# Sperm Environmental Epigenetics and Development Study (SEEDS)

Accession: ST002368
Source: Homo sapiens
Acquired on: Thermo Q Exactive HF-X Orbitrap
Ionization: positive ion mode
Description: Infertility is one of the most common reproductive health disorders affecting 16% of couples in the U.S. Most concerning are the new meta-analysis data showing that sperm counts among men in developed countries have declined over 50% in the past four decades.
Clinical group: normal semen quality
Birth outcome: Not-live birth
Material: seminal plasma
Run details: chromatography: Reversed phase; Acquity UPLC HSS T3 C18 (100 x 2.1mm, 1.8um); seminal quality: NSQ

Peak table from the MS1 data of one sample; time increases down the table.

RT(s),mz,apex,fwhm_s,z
611,424.1542,1.3e6,4,-
611,407.1522,1.3e6,9,-
611,98.3044,1.2e6,7,-
611,429.1579,9.7e5,9,-
611,163.1118,9.5e5,6,-
611,295.1692,9.3e5,9,-
611,211.0940,8.1e5,20,-
611,191.1065,8.1e5,7,-
613,163.9767,2.5e7,10,-
613,196.0029,2.3e7,12,-
613,371.1828,2.2e7,10,1
613,173.0289,1.8e7,12,-
613,132.9583,1.4e7,12,-
613,500.3008,7.3e6,6,1
613,313.1796,4.0e6,7,1
613,125.0390,3.0e6,24,-
613,213.1097,1.2e6,12,-
614,134.9965,7.6e6,21,-
614,207.1355,4.9e6,6,-
614,162.9892,3.4e6,24,-
617,375.2140,1.4e7,6,1
617,498.2852,8.4e6,6,1
617,225.1097,2.9e6,6,-
617,391.1791,9.6e5,5,-
619,424.2692,2.8e6,4,-
620,395.2402,1.6e7,4,-
620,319.2266,8.9e6,4,-
620,355.2476,7.5e6,4,-
620,432.2744,5.8e6,6,1
620,301.2160,5.3e6,4,-
620,464.2643,2.7e6,4,-
620,247.1692,1.6e6,11,-
622,365.2321,1.9e7,6,-
622,392.2430,6.4e6,6,1
622,347.2215,6.3e6,9,-
622,421.1896,4.6e6,6,1
622,261.1848,1.7e6,4,-
622,179.1043,1.2e6,13,-
622,157.1224,7.6e5,16,-
623,723.4084,2.5e7,4,1
623,279.1742,2.2e7,4,1
623,213.1274,1.8e7,4,-
623,395.1805,1.0e7,7,1
623,231.1379,1.0e7,6,-
623,405.1359,1.0e7,7,1
623,255.1378,9.7e6,4,-
623,93.2979,8.6e6,6,-
623,83.2999,8.0e6,4,-
623,349.2008,6.9e6,6,-
623,185.0962,6.2e6,6,-
623,129.0700,6.2e6,6,-
623,418.1435,6.0e6,6,-
623,78.7973,5.8e6,4,-
623,91.0543,5.8e6,6,-
623,128.0621,5.6e6,6,-
623,93.2989,5.3e6,6,-
623,389.1720,5.2e6,6,-
623,203.1066,5.1e6,6,-
623,171.0805,5.1e6,6,-
623,387.1253,5.1e6,7,1
623,201.1274,5.1e6,6,-
623,83.3007,5.0e6,6,-
623,269.1898,4.9e6,6,-
623,173.0962,4.8e6,6,-
623,195.1169,4.7e6,6,-
623,143.0856,4.4e6,6,-
623,187.1118,4.2e6,6,-
623,219.1380,4.0e6,6,-
623,145.0649,3.9e6,6,-
623,386.1172,3.9e6,6,-
623,155.0856,3.8e6,6,-
623,131.0857,3.6e6,6,-
623,115.0543,3.3e6,6,-
623,287.2004,3.3e6,6,-
623,185.1326,3.2e6,6,-
623,117.0700,3.2e6,6,-
623,105.0699,3.2e6,6,-
623,171.1169,3.1e6,6,-
623,157.0649,3.1e6,6,-
623,159.0805,3.1e6,6,-
623,241.1223,3.1e6,4,-
623,255.1743,2.9e6,4,-
623,191.1067,2.9e6,6,-
623,145.1013,2.9e6,6,-
623,141.0699,2.7e6,6,-
623,215.1067,2.7e6,4,-
623,157.1013,2.6e6,6,-
623,169.1012,2.6e6,6,-
623,149.0962,2.5e6,9,-
623,123.0805,2.4e6,7,-
623,223.1118,2.3e6,4,-
623,161.0962,2.2e6,6,-
623,107.0492,2.2e6,7,-
623,409.1318,2.2e6,7,-
623,159.1169,2.1e6,6,-
623,436.1542,2.0e6,7,-
623,147.0805,1.9e6,4,-
623,121.0649,1.9e6,6,-
623,435.1690,1.8e6,6,-
623,189.0911,1.8e6,6,-
623,109.0649,1.7e6,7,-
623,94.0414,1.7e6,7,-
623,271.1691,1.7e6,6,-
623,153.0701,1.6e6,7,-
623,107.0856,1.6e6,6,-
623,439.1624,1.5e6,6,-
623,427.1598,1.4e6,6,-
623,404.1385,1.4e6,7,-
623,229.1223,1.3e6,5,-
623,450.1700,1.3e6,6,-
623,119.0856,1.3e6,7,-
623,205.1221,1.3e6,7,-
623,133.1013,1.1e6,7,-
623,93.0700,1.1e6,8,-
623,125.0962,9.9e5,6,-
623,175.1118,9.0e5,6,-
623,183.0787,9.0e5,16,-
624,217.1223,6.0e6,7,1
624,199.1118,3.8e6,5,-
624,133.0649,3.0e6,7,-
624,189.1274,1.9e6,6,-
624,201.0910,1.3e6,5,-
624,404.1280,1.2e6,8,-
624,357.2247,1.1e6,6,-
624,163.0754,8.4e5,8,-
626,434.2902,9.6e5,11,-
627,359.2215,2.6e6,6,-
629,241.1410,2.9e6,8,-
629,193.1200,2.9e6,6,-
629,209.1148,1.7e6,8,-
629,436.2694,9.2e5,6,-
629,181.0288,7.7e5,110,-
630,163.9767,2.5e7,6,-
630,196.0030,2.4e7,6,-
630,134.1176,1.4e7,65,-
630,132.9583,1.2e7,13,-
630,421.2560,7.5e6,5,-
630,345.2423,5.1e6,5,-
630,381.2635,3.1e6,5,-
630,327.2317,2.4e6,5,-
630,161.9814,1.7e6,404,-
630,83.0216,1.3e6,11,-
632,245.9852,1.5e6,107,-
632,406.2587,9.5e5,15,-
632,237.1597,8.8e5,6,-
633,389.1933,5.2e6,6,-
635,405.2247,2.2e7,4,1
635,359.2215,1.9e7,6,-
635,443.2040,1.3e7,4,-
635,341.2109,1.2e7,6,-
635,236.0715,8.7e6,6,-
635,377.2313,8.6e6,7,1
635,403.2113,6.6e6,6,-
635,297.1848,6.2e6,10,-
635,214.0896,6.1e6,6,-
635,365.2321,5.9e6,4,-
635,421.2220,5.5e6,4,-
635,314.2324,2.0e6,4,-
635,347.2216,1.9e6,4,-
635,421.1897,1.8e6,6,-
635,408.2744,1.4e6,8,-
635,349.1994,1.3e6,9,-
635,213.1274,1.2e6,13,-
635,207.1380,7.6e5,12,-
638,257.1534,1.3e7,4,-
638,271.2055,7.6e6,4,-
638,289.2160,6.7e6,4,-
638,423.2052,6.7e6,4,-
638,275.1640,6.2e6,4,-
638,420.1592,5.7e6,4,-
638,409.1518,3.5e6,4,-
638,281.1899,3.4e6,4,-
638,301.2160,3.0e6,4,-
638,349.2372,2.3e6,6,-
638,201.1274,2.0e6,6,-
638,117.0699,1.8e6,6,-
638,239.1430,1.4e6,6,-
638,115.0543,1.3e6,7,-
638,219.1380,1.2e6,20,-
638,128.0622,1.1e6,9,-
639,391.1790,1.5e7,6,1
639,353.2320,9.5e6,10,1
639,389.1409,6.5e6,4,-
639,394.2586,5.2e6,6,-
639,397.1960,3.3e6,6,-
639,437.1846,3.1e6,4,-
639,93.8018,3.1e6,6,-
639,347.1827,2.9e6,6,-
639,93.8027,2.3e6,4,-
639,319.2264,2.1e6,6,-
639,388.1331,1.9e6,6,-
639,159.1169,1.9e6,7,-
639,229.1587,1.9e6,4,-
639,271.1691,1.6e6,6,-
639,275.2004,1.5e6,7,-
639,289.1796,1.4e6,16,-
639,307.1903,1.3e6,15,-
639,411.1472,1.2e6,6,-
639,205.1224,1.0e6,7,-
641,500.3007,1.2e7,4,-
641,498.2851,9.0e6,6,-
642,196.0029,2.4e7,20,-
642,173.0288,1.8e7,20,-
642,466.2799,1.3e6,6,-
642,337.2370,1.1e6,7,-
643,118.9791,1.9e7,19,-
643,419.2402,1.7e7,4,1
643,343.2265,7.4e6,4,-
643,379.2477,4.7e6,6,-
643,361.2371,4.6e6,6,-
643,325.2160,3.5e6,7,-
643,225.1097,2.1e6,6,-
643,387.1254,1.5e6,7,-
643,273.1847,1.4e6,10,-
643,386.1173,1.2e6,6,-
643,291.1953,7.6e5,13,-
645,163.9766,2.5e7,20,-
645,134.9965,7.4e6,9,-
645,367.2477,7.3e6,4,-
645,423.2053,4.7e6,4,-
645,392.2430,1.9e6,4,-
645,490.3163,8.2e5,9,-
646,367.2089,1.0e6,10,-
648,349.2371,5.8e6,7,1
648,105.0700,2.1e6,6,-
648,107.0856,2.0e6,7,-
648,133.0649,1.5e6,7,-
648,157.1013,1.3e6,6,-
648,205.1223,1.2e6,6,-
648,94.0414,1.1e6,10,-
648,119.0856,9.6e5,7,-
648,173.0962,9.5e5,6,-
648,135.0805,8.2e5,6,-
648,97.1012,8.2e5,41,-
649,407.1515,1.0e7,4,1
649,271.2054,9.9e6,4,-
649,275.1640,9.9e6,4,-
649,257.1534,8.9e6,4,-
649,397.1960,8.7e6,4,1
649,498.2850,7.9e6,6,1
649,281.1898,7.0e6,4,-
649,289.2160,6.9e6,6,1
649,331.2265,6.1e6,4,-
649,93.8018,4.2e6,4,-
649,91.0543,3.9e6,7,-
649,129.0699,3.0e6,9,-
649,420.1592,3.0e6,9,-
649,93.8027,2.6e6,4,-
649,388.1330,2.6e6,7,-
649,411.1472,2.5e6,4,-
649,107.0492,2.4e6,7,-
649,406.1436,2.1e6,4,-
649,131.0856,2.1e6,7,-
649,117.0699,2.0e6,9,-
649,171.1168,2.0e6,6,-
649,201.1274,2.0e6,10,-
649,145.1013,2.0e6,7,-
649,406.1544,2.0e6,4,-
649,143.0856,2.0e6,4,-
649,145.0649,1.9e6,4,-
649,438.1699,1.8e6,7,-
649,389.1414,1.8e6,4,-
649,147.0805,1.8e6,6,-
649,128.0621,1.7e6,9,-
649,229.1587,1.7e6,4,-
649,159.0805,1.5e6,4,-
649,359.2216,1.5e6,6,-
649,185.1325,1.5e6,4,-
649,187.1118,1.5e6,4,-
649,115.0543,1.4e6,7,-
649,141.0699,1.4e6,6,-
649,163.1118,1.4e6,12,-
649,243.1379,1.3e6,4,-
649,199.1118,1.3e6,4,-
649,377.2305,1.3e6,6,-
649,189.1274,1.2e6,6,-
649,183.1169,1.2e6,4,-
649,177.1274,1.1e6,10,-
649,169.1012,9.4e5,4,-
649,93.0700,8.8e5,7,-
649,147.1169,8.4e5,9,-
651,446.2901,4.4e6,16,1
651,347.1827,2.3e6,10,-
654,393.2246,4.4e6,6,-
654,405.2247,4.2e6,6,1
655,407.2403,1.2e7,6,1
655,500.3009,4.1e6,8,1
655,241.1410,4.0e6,8,-
655,351.2146,3.3e6,6,-
655,367.2478,2.9e6,5,-
655,209.1148,2.0e6,8,-
655,448.3056,1.7e6,18,1
655,442.2259,9.5e5,5,-
657,343.2266,2.3e7,6,-
657,379.2478,1.8e7,6,-
657,325.2161,1.0e7,6,-
657,435.2055,7.5e6,4,-
657,391.2090,4.7e6,6,-
657,349.1984,3.6e6,4,-
657,291.2317,9.3e5,8,-
657,291.1954,9.0e5,6,-
658,376.2174,6.2e6,6,-
658,391.1791,2.2e6,8,-
660,268.1882,1.9e6,5,-
660,163.0754,1.4e6,14,-
661,118.9791,1.9e7,11,-
661,360.2532,1.9e6,5,-
663,421.2559,1.3e7,5,1
663,345.2422,8.2e6,5,-
663,327.2317,3.3e6,5,-
663,179.1043,3.0e6,6,-
663,437.2211,2.7e6,5,-
663,480.2746,2.2e6,6,-
664,163.9767,2.6e7,14,-
664,196.0029,2.4e7,14,1
664,168.9803,1.2e7,43,-
664,182.0236,1.1e7,43,-
664,381.2634,4.6e6,5,-
664,363.2528,3.7e6,5,-
664,157.1224,1.3e6,8,-
664,301.2160,1.1e6,5,-
666,173.0289,1.7e7,23,-
666,84.9597,8.4e6,84,-
666,134.9965,8.0e6,58,-
666,163.1118,2.7e6,8,-
666,211.1304,8.6e5,8,-
667,134.1176,1.5e7,23,-
667,261.1096,1.3e7,8,1
667,273.1848,2.6e6,5,-
667,197.1149,2.2e6,6,-
669,237.1461,6.1e6,6,-
671,347.1828,2.0e7,5,-
671,307.1903,7.9e6,5,-
671,245.0784,3.5e6,5,-
671,223.0958,8.5e5,6,-
672,83.0216,1.6e6,64,-
675,309.2059,1.6e7,5,1
675,399.2141,1.3e7,11,1
675,291.1953,8.7e6,5,-
675,273.1848,7.1e6,5,-
675,359.2215,5.4e6,11,1
675,377.2299,1.8e6,8,-
675,209.1537,1.7e6,5,-
675,301.2161,1.7e6,5,-
675,319.2267,8.2e5,11,-
677,213.1461,6.9e6,6,-
677,251.1253,7.6e5,9,-
678,249.1849,6.5e6,5,-
678,239.1253,2.7e6,5,-
678,159.1169,2.3e6,6,-
678,177.1275,2.1e6,6,-
678,209.1148,1.3e6,6,-
680,341.2110,3.1e6,9,1
680,323.2005,1.2e6,5,-
682,245.0784,1.8e7,6,1
682,239.1617,1.2e7,9,1
682,149.0232,4.5e6,6,-
682,177.0547,3.2e6,5,-
682,163.0390,2.0e6,6,-
682,223.0962,1.9e6,8,-
682,181.0495,1.7e6,6,-
682,217.1799,1.5e6,6,-
683,291.1953,1.5e7,6,1
683,309.2059,1.3e7,6,-
683,421.2560,1.2e7,5,-
683,397.1897,4.1e6,9,-
683,247.1692,3.2e6,8,-
683,371.1826,2.9e6,6,1
683,129.0700,2.8e6,5,-
683,131.0857,2.6e6,6,-
683,227.1794,1.7e6,9,-
683,255.1742,1.6e6,8,-
683,105.0700,1.3e6,11,-
683,117.0700,1.2e6,9,-
683,145.1013,9.7e5,11,-
683,157.1013,9.7e5,8,-
683,175.1118,9.6e5,8,-
683,133.1013,9.5e5,9,-
683,237.1849,8.7e5,9,-
683,128.0622,7.7e5,9,-
685,363.2528,5.9e6,5,-
686,163.9767,2.6e7,17,-
686,151.0053,2.1e7,23,-
686,118.9791,2.0e7,22,-
686,134.1176,1.7e7,17,-
686,436.3057,5.2e6,6,1
686,88.9910,1.0e6,121,-
686,177.0183,8.5e5,144,-
688,403.2114,2.2e7,6,1
688,443.2040,1.2e7,6,1
688,385.2008,4.4e6,6,1
688,459.1691,2.2e6,6,-
689,255.1565,6.7e6,6,-
689,434.2901,5.4e6,9,-
689,223.1304,3.8e6,8,-
689,215.1642,2.6e6,8,-
689,183.1380,7.5e5,8,-
691,168.9804,1.5e7,27,-
692,127.0347,6.0e6,261,-
692,299.2005,1.3e6,6,-
